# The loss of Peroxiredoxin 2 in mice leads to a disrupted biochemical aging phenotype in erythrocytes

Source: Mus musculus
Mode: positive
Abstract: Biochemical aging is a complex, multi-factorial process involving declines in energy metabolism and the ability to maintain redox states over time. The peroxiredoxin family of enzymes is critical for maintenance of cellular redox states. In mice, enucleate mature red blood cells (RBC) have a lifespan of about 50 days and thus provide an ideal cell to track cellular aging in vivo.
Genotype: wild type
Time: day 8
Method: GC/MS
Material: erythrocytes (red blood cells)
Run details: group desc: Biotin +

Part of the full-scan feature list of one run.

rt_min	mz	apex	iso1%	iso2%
13.66	206.5	1.8e5	-	-
13.67	146.2	5.9e4	-	-
13.68	280.7	1.2e5	-	-
13.69	146.8	1.6e5	-	-
13.69	377.1	7.9e4	-	-
13.70	128.7	6.7e4	-	-
13.70	205.5	9.4e4	-	-
13.71	117.3	7.0e4	-	-
13.72	116.7	5.9e4	-	-
13.72	96.1	1.3e5	-	-
13.72	282.1	1.2e5	-	-
13.72	74.8	1.1e5	-	-
13.72	191.3	1.1e5	-	-
13.72	129.1	8.5e4	-	-
13.72	71.3	6.3e4	-	-
13.73	251.1	6.0e4	-	-
13.73	55.1	8.1e4	-	-
13.73	132.6	6.5e4	-	-
13.74	131.0	7.4e4	-	-
13.74	309.3	6.5e4	35	-
13.75	327.0	7.9e4	-	-
13.75	311.3	8.2e4	33	-
13.76	267.0	8.8e4	21	-
13.77	280.7	1.3e5	-	-
13.77	131.4	8.6e4	-	-
13.77	81.0	6.8e4	-	-
13.78	94.3	5.8e4	-	-
13.78	205.1	8.3e4	-	-
13.78	355.1	6.6e4	38	-
13.79	204.6	6.3e4	-	-
13.80	74.1	1.2e5	-	-
13.80	283.2	9.1e4	-	-
13.80	249.2	5.8e4	-	-
13.81	146.7	2.1e5	-	-
13.81	193.1	1.3e5	-	-
13.81	429.1	6.3e4	-	-
13.82	116.9	8.4e4	-	-
13.82	132.4	5.9e4	-	-
13.83	325.2	7.4e4	-	-
13.83	204.5	7.4e4	-	-
